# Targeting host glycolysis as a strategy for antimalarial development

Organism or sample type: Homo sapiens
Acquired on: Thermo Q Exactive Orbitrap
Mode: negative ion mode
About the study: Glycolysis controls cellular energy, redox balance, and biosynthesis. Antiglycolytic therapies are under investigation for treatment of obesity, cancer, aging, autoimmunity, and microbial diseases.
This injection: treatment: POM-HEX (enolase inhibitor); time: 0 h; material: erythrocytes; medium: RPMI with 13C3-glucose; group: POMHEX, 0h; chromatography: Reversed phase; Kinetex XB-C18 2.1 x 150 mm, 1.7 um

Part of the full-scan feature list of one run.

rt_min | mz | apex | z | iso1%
1.37 | 82.002 | 2.4e4 | - | -
1.38 | 114.979 | 2.2e5 | - | -
1.38 | 396.979 | 1.6e5 | 1 | 23
1.38 | 158.969 | 1.4e5 | - | -
1.38 | 310.934 | 9.2e4 | - | -
1.38 | 181.008 | 9.1e4 | - | -
1.38 | 494.957 | 8.0e4 | - | -
1.38 | 236.065 | 7.8e4 | - | -
1.38 | 156.984 | 7.7e4 | - | -
1.38 | 408.912 | 7.2e4 | - | -
1.38 | 146.972 | 6.7e4 | - | -
1.38 | 534.923 | 6.6e4 | - | -
1.38 | 230.046 | 5.0e4 | - | -
1.38 | 142.995 | 4.6e4 | - | -
1.38 | 378.922 | 4.5e4 | - | -
1.38 | 212.957 | 4.3e4 | - | -
1.38 | 576.960 | 4.3e4 | - | -
1.38 | 330.880 | 4.2e4 | - | -
1.38 | 280.945 | 4.1e4 | - | -
1.38 | 560.986 | 3.6e4 | - | -
1.38 | 246.020 | 3.5e4 | - | -
1.38 | 84.989 | 3.5e4 | - | -
1.38 | 252.039 | 3.4e4 | - | -
1.38 | 160.060 | 2.4e4 | - | -
1.38 | 186.055 | 2.3e4 | - | -
1.39 | 60.016 | 3.1e6 | - | -
1.39 | 154.061 | 9.4e5 | 1 | 7
1.39 | 283.028 | 3.8e5 | 1 | 15
1.39 | 299.002 | 3.4e5 | 1 | 16
1.39 | 278.929 | 5.9e4 | - | -
1.39 | 128.995 | 5.1e4 | - | -
1.39 | 294.903 | 4.6e4 | - | -
1.39 | 262.955 | 4.5e4 | - | -
1.39 | 142.065 | 3.0e4 | - | -
1.39 | 333.951 | 3.0e4 | - | -
1.39 | 180.930 | 2.7e4 | - | -
1.39 | 192.017 | 2.6e4 | - | -
1.40 | 94.979 | 8.7e5 | - | -
1.40 | 161.099 | 1.3e5 | - | -
1.40 | 284.987 | 7.8e4 | - | -
1.40 | 382.964 | 3.6e4 | - | -
1.40 | 271.001 | 2.6e4 | - | -
1.40 | 338.995 | 2.6e4 | - | -
1.40 | 286.985 | 1.8e4 | - | -
1.41 | 115.919 | 7.3e5 | - | -
1.41 | 130.943 | 2.0e5 | - | -
1.41 | 269.013 | 1.0e5 | - | -
1.41 | 116.919 | 9.5e4 | - | -
1.41 | 135.030 | 9.4e4 | - | -
1.41 | 132.922 | 6.7e4 | - | -
1.41 | 100.932 | 3.9e4 | - | -
1.41 | 260.963 | 3.2e4 | - | -
1.41 | 113.925 | 3.2e4 | - | -
1.41 | 232.902 | 2.2e4 | - | -
1.41 | 152.917 | 2.0e4 | - | -
1.41 | 274.958 | 1.9e4 | - | -
1.41 | 370.076 | 1.7e4 | - | -
1.41 | 118.979 | 1.6e4 | - | -
1.41 | 227.002 | 1.6e4 | - | -
1.43 | 201.025 | 7.7e6 | 1 | 10
1.43 | 60.016 | 2.4e6 | - | -
1.43 | 187.009 | 1.3e6 | 1 | 2
1.43 | 159.014 | 7.5e5 | 1 | 4
1.43 | 180.066 | 2.4e5 | - | -
1.43 | 176.980 | 2.3e5 | 1 | 12
1.43 | 188.009 | 1.4e5 | 1 | 19
1.43 | 272.099 | 1.2e5 | 1 | 15
1.43 | 178.959 | 1.2e5 | - | -
1.43 | 85.039 | 1.1e5 | - | -
1.43 | 238.981 | 8.1e4 | - | -
1.43 | 276.937 | 5.8e4 | - | -
1.43 | 157.034 | 4.9e4 | - | -
1.43 | 162.964 | 4.6e4 | - | -
1.43 | 256.991 | 4.3e4 | - | -
1.43 | 134.969 | 4.1e4 | - | -
1.43 | 100.963 | 3.5e4 | - | -
1.43 | 236.052 | 3.1e4 | - | -
1.43 | 258.083 | 3.1e4 | - | -
1.43 | 441.014 | 2.7e4 | - | -
1.43 | 303.112 | 2.6e4 | - | -
1.43 | 210.931 | 2.6e4 | - | -
1.43 | 318.974 | 2.4e4 | - | -
1.43 | 281.091 | 2.0e4 | - | -
1.43 | 184.985 | 2.0e4 | - | -
1.43 | 134.924 | 2.0e4 | - | -
1.43 | 130.081 | 1.8e4 | - | -
1.43 | 320.972 | 1.8e4 | - | -
1.43 | 188.004 | 1.8e4 | - | -
1.43 | 164.961 | 1.7e4 | - | -
1.43 | 399.004 | 1.7e4 | - | -
1.43 | 184.009 | 1.7e4 | - | -
1.43 | 111.055 | 1.4e4 | - | -
1.43 | 161.934 | 1.3e4 | - | -
1.43 | 99.044 | 1.3e4 | - | -
1.44 | 343.037 | 1.8e5 | 1 | 27
1.44 | 172.993 | 1.6e5 | - | -
1.44 | 236.992 | 1.6e5 | 1 | 15
1.44 | 160.934 | 1.2e5 | - | -
1.44 | 144.998 | 1.1e5 | - | -
1.44 | 301.026 | 1.0e5 | 1 | 28
1.44 | 117.003 | 9.8e4 | - | -
1.44 | 160.015 | 9.4e4 | - | -
1.44 | 329.021 | 5.9e4 | 1 | 25
1.44 | 241.018 | 5.8e4 | - | -
1.44 | 287.011 | 3.8e4 | - | -
1.44 | 116.958 | 2.3e4 | - | -
1.44 | 425.040 | 1.9e4 | - | -
1.44 | 224.965 | 1.6e4 | - | -
1.44 | 154.914 | 1.5e4 | - | -
1.44 | 136.966 | 1.5e4 | - | -
1.45 | 60.016 | 2.2e6 | - | -
1.45 | 222.976 | 2.8e4 | - | -
1.45 | 377.985 | 2.2e4 | - | -
1.45 | 259.016 | 1.8e4 | - | -
1.45 | 164.943 | 1.5e4 | - | -
1.46 | 94.979 | 1.5e6 | - | -
1.47 | 346.056 | 4.5e4 | - | -
1.47 | 180.049 | 1.5e4 | - | -
1.47 | 127.872 | 1.1e4 | - | -
1.49 | 335.975 | 3.0e4 | - | -
1.49 | 150.888 | 1.8e4 | - | -
1.50 | 158.938 | 2.3e5 | - | -
1.50 | 159.938 | 5.2e4 | - | -
1.50 | 214.859 | 2.1e4 | - | -
1.50 | 254.810 | 1.6e4 | - | -
1.50 | 238.912 | 1.5e4 | - | -
1.50 | 131.990 | 1.2e4 | - | -
1.50 | 363.009 | 1.2e4 | - | -
1.51 | 94.979 | 5.4e6 | 1 | 1
1.51 | 63.961 | 2.1e6 | - | -
1.51 | 178.910 | 5.8e5 | - | -
1.51 | 220.997 | 3.1e5 | 1 | 11
1.51 | 216.853 | 1.9e5 | - | -
1.51 | 79.956 | 1.6e5 | - | -
1.51 | 65.957 | 1.1e5 | - | -
1.51 | 240.969 | 1.0e5 | - | -
1.51 | 93.971 | 7.6e4 | - | -
1.51 | 206.981 | 7.4e4 | - | -
1.51 | 179.910 | 7.3e4 | - | -
1.51 | 180.960 | 7.2e4 | - | -
1.51 | 125.961 | 6.1e4 | - | -
1.51 | 174.001 | 5.9e4 | - | -
1.51 | 260.942 | 5.9e4 | - | -
1.51 | 210.900 | 5.9e4 | - | -
1.51 | 196.934 | 5.4e4 | - | -
1.51 | 136.006 | 4.9e4 | - | -
1.51 | 79.984 | 4.9e4 | - | -
1.51 | 95.979 | 4.4e4 | - | -
1.51 | 217.853 | 4.3e4 | - | -
1.51 | 121.990 | 3.3e4 | - | -
1.51 | 176.916 | 3.1e4 | - | -
1.51 | 255.945 | 3.0e4 | - | -
1.51 | 112.954 | 3.0e4 | - | -
1.51 | 254.948 | 2.8e4 | - | -
1.51 | 135.970 | 2.6e4 | - | -
1.51 | 114.948 | 2.4e4 | - | -
1.51 | 64.960 | 2.2e4 | - | -
1.51 | 303.001 | 2.0e4 | - | -
1.51 | 198.958 | 2.0e4 | - | -
1.51 | 180.906 | 2.0e4 | - | -
1.51 | 175.017 | 2.0e4 | - | -
1.51 | 111.969 | 1.8e4 | - | -
1.51 | 118.991 | 1.7e4 | - | -
1.51 | 198.944 | 1.7e4 | - | -
1.51 | 167.996 | 1.4e4 | - | -
1.51 | 124.990 | 1.4e4 | - | -
1.51 | 179.882 | 1.3e4 | - | -
1.51 | 378.985 | 1.3e4 | - | -
1.51 | 208.979 | 1.2e4 | - | -
1.51 | 176.970 | 1.2e4 | - | -
1.51 | 269.249 | 1.1e4 | - | -
1.52 | 78.984 | 5.8e6 | 1 | 1
1.52 | 96.959 | 3.2e5 | - | -
1.52 | 117.995 | 1.9e5 | 1 | 7
1.52 | 80.964 | 1.0e5 | - | -
1.52 | 194.905 | 8.9e4 | - | -
1.52 | 95.951 | 7.7e4 | - | -
1.52 | 109.990 | 7.6e4 | - | -
1.52 | 163.887 | 6.6e4 | - | -
1.52 | 99.924 | 5.7e4 | - | -
1.52 | 119.975 | 4.6e4 | - | -
1.52 | 125.949 | 3.8e4 | - | -
1.52 | 152.001 | 3.3e4 | - | -
1.52 | 118.977 | 2.4e4 | - | -
1.52 | 376.987 | 2.0e4 | - | -
1.52 | 60.987 | 1.9e4 | - | -
1.52 | 134.895 | 1.5e4 | - | -
1.52 | 134.951 | 1.5e4 | - | -
1.52 | 212.929 | 1.5e4 | - | -
1.52 | 226.954 | 1.4e4 | - | -
1.54 | 94.979 | 5.4e6 | 1 | 1
1.54 | 60.016 | 1.7e6 | - | -
1.54 | 61.988 | 1.5e4 | - | -
1.54 | 218.852 | 1.0e4 | - | -
1.55 | 248.035 | 1.6e4 | - | -
1.55 | 116.931 | 1.5e4 | - | -
1.55 | 258.940 | 1.5e4 | - | -
1.55 | 145.049 | 1.4e4 | - | -
1.55 | 317.004 | 1.1e4 | - | -
1.56 | 130.086 | 7.2e6 | 1 | 6
